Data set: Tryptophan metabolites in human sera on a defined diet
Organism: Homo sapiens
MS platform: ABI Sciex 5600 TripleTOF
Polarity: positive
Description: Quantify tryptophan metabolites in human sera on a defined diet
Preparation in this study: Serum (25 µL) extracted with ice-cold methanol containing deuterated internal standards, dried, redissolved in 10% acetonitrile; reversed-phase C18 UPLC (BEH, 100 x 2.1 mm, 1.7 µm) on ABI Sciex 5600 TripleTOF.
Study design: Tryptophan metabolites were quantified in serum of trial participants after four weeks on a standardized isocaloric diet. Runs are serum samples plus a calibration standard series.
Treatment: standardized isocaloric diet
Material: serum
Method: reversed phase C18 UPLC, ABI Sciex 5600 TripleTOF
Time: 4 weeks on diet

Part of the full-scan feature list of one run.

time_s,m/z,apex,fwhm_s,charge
145,139.090,1.1e2,9,-
145,246.890,9.3e1,46,-
145,200.114,7.9e1,16,-
145,197.984,6.8e1,18,-
147,151.076,1.5e2,9,-
147,179.002,9.6e1,18,-
147,172.152,7.4e1,30,-
147,174.096,6.4e1,16,-
147,162.127,6.1e1,28,-
147,147.965,5.9e1,18,-
147,257.278,5.7e1,25,-
150,279.133,3.6e2,11,-
152,313.178,2.3e2,14,-
152,202.131,1.8e2,30,-
152,171.096,1.5e2,69,-
152,280.130,1.4e2,34,-
152,383.341,1.4e2,57,-
152,186.131,1.4e2,30,-
152,195.969,1.2e2,23,-
152,156.090,8.6e1,14,-
152,144.973,7.6e1,48,-
152,83.066,7.0e1,16,-
152,218.952,6.9e1,23,-
152,176.110,5.8e1,16,-
154,272.167,9.6e2,9,-
154,156.085,9.9e1,21,-
154,218.132,9.8e1,18,-
154,188.079,6.9e1,23,-
154,138.001,5.8e1,14,-
157,99.977,4.1e2,44,-
157,144.080,3.5e2,14,-
157,166.064,2.4e2,9,-
157,141.002,2.2e2,21,-
157,226.934,1.8e2,9,-
157,125.071,1.7e2,14,-
157,385.361,1.5e2,14,-
157,175.136,1.4e2,69,-
157,229.169,1.3e2,16,-
157,297.291,1.2e2,16,-
157,135.091,1.1e2,16,-
157,255.262,1.1e2,25,-
157,209.967,1.0e2,23,-
157,102.964,9.3e1,28,-
157,100.941,8.9e1,25,-
157,123.128,8.8e1,16,-
157,170.099,6.9e1,12,-
157,158.170,6.5e1,64,-
159,97.975,5.6e2,30,-
159,211.130,3.7e2,9,-
159,185.100,2.9e2,9,-
159,195.143,2.9e2,16,-
159,156.981,2.6e2,25,-
159,60.048,2.4e2,23,-
159,55.012,2.3e2,25,-
159,98.068,2.3e2,14,-
159,100.120,1.4e2,23,-
159,243.912,1.2e2,57,-
159,70.070,1.0e2,25,-
159,124.051,7.8e1,23,-
159,148.110,6.7e1,18,-
159,72.086,6.5e1,44,-
159,114.065,6.4e1,25,-
159,152.085,6.2e1,16,-
161,262.069,6.2e2,9,-
161,113.973,5.1e2,32,-
161,199.130,4.4e2,11,-
161,392.337,4.0e2,16,-
161,128.982,3.2e2,18,-
161,100.965,2.7e2,34,-
161,182.102,2.4e2,11,-
161,145.968,2.4e2,37,-
161,229.145,2.3e2,11,-
161,175.995,2.3e2,11,-
161,258.917,2.1e2,34,-
161,185.004,1.9e2,14,-
161,167.088,1.7e2,25,-
161,372.144,1.6e2,30,-
161,116.081,1.5e2,18,-
161,161.028,1.4e2,41,-
161,121.075,1.3e2,18,-
161,274.047,1.3e2,12,-
161,140.001,1.3e2,83,-
161,191.957,1.1e2,92,-
161,110.018,1.1e2,37,-
161,116.984,1.1e2,37,-
161,141.997,1.1e2,14,-
161,111.974,1.1e2,21,-
161,218.891,1.1e2,37,-
161,146.946,1.1e2,18,-
161,171.163,1.1e2,21,-
161,165.076,1.1e2,18,-
161,163.093,1.1e2,30,-
161,158.018,1.0e2,30,-
161,181.949,9.7e1,14,-
161,135.057,9.6e1,25,-
161,225.987,9.5e1,41,-
161,83.055,9.5e1,55,-
161,119.096,9.4e1,67,-
161,118.133,9.4e1,67,-
161,178.142,9.1e1,12,-
161,219.991,8.5e1,41,-
161,165.109,8.3e1,16,-
161,184.152,8.3e1,25,-
161,101.949,8.0e1,21,-
161,107.094,7.5e1,25,-
161,128.046,5.7e1,23,-
163,136.075,6.3e2,28,-
163,208.967,5.5e2,25,-
163,123.067,3.9e2,34,-
163,157.982,3.9e2,32,-
163,140.107,3.4e2,41,-
163,101.973,2.1e2,32,-
163,110.970,1.4e2,28,-
163,210.952,1.3e2,18,-
163,129.066,1.3e2,32,-
163,239.115,1.1e2,23,-
163,85.948,8.7e1,30,-
163,102.022,7.2e1,28,-
163,182.982,6.4e1,37,-
163,223.932,5.8e1,21,-
166,143.973,7.7e2,37,-
166,114.982,5.9e2,37,-
166,230.127,5.7e2,14,-
166,391.332,4.4e2,28,-
166,127.051,3.9e2,25,-
166,358.246,3.9e2,14,-
166,341.136,3.6e2,11,-
166,236.966,3.5e2,37,-
166,110.069,2.9e2,25,-
166,194.139,2.8e2,18,-
166,107.960,2.8e2,32,-
166,203.076,2.8e2,23,-
166,144.116,2.7e2,16,-
166,125.976,2.7e2,7,-
166,103.965,2.4e2,11,-
166,135.958,2.3e2,23,-
166,167.935,2.2e2,25,-
166,148.055,2.2e2,9,-
166,129.984,2.2e2,18,-
166,113.117,2.1e2,16,-
166,215.149,2.0e2,11,-
166,90.954,2.0e2,41,-
166,384.348,2.0e2,23,-
166,355.115,1.9e2,14,-
166,138.995,1.7e2,23,-
166,234.117,1.5e2,28,-
166,154.982,1.5e2,25,-
166,327.117,1.5e2,9,-
166,140.084,1.4e2,46,-
166,464.500,1.4e2,16,-
166,241.912,1.2e2,23,-
166,96.053,1.2e2,83,-
166,183.131,1.2e2,23,-
166,169.925,1.1e2,28,-
166,150.041,1.0e2,18,-
166,111.092,1.0e2,32,-
166,141.178,9.9e1,11,-
166,102.063,9.5e1,32,-
166,144.997,9.4e1,16,-
166,108.091,8.7e1,23,-
166,159.130,7.7e1,14,-
166,93.078,7.5e1,28,-
166,167.124,7.2e1,18,-
166,121.112,6.1e1,34,-
166,97.110,6.0e1,28,-
168,198.145,1.1e3,11,-
168,200.095,1.4e2,53,-
170,87.087,1.4e3,7,-
170,204.031,9.4e2,9,-
170,143.049,2.3e2,23,-
170,127.086,2.0e2,11,-
170,125.082,1.8e2,7,-
170,229.094,1.6e2,9,-
170,218.109,7.6e1,14,-
170,227.165,7.4e1,23,-
173,197.150,1.9e2,21,-
175,313.177,2.2e2,14,-
175,199.128,1.8e2,25,-
175,253.210,1.2e2,53,-
175,355.152,1.2e2,44,-
175,383.345,1.1e2,30,-
175,303.920,1.0e2,71,-
175,184.118,8.0e1,16,-
180,195.140,1.1e2,12,-
182,130.077,1.3e3,7,-
182,147.078,1.1e3,14,-
182,160.111,8.0e2,11,-
182,237.115,5.7e2,7,-
182,191.128,6.2e1,23,-
184,217.129,1.1e3,9,1
184,221.116,4.2e2,11,-
184,130.098,4.0e2,9,-
184,302.045,2.6e2,18,-
184,181.067,2.2e2,11,-
184,113.070,2.0e2,11,-
184,279.191,1.5e2,51,-
184,84.087,1.5e2,14,-
184,157.114,1.0e2,9,-
186,234.119,2.2e2,21,-
186,150.041,6.7e1,32,-
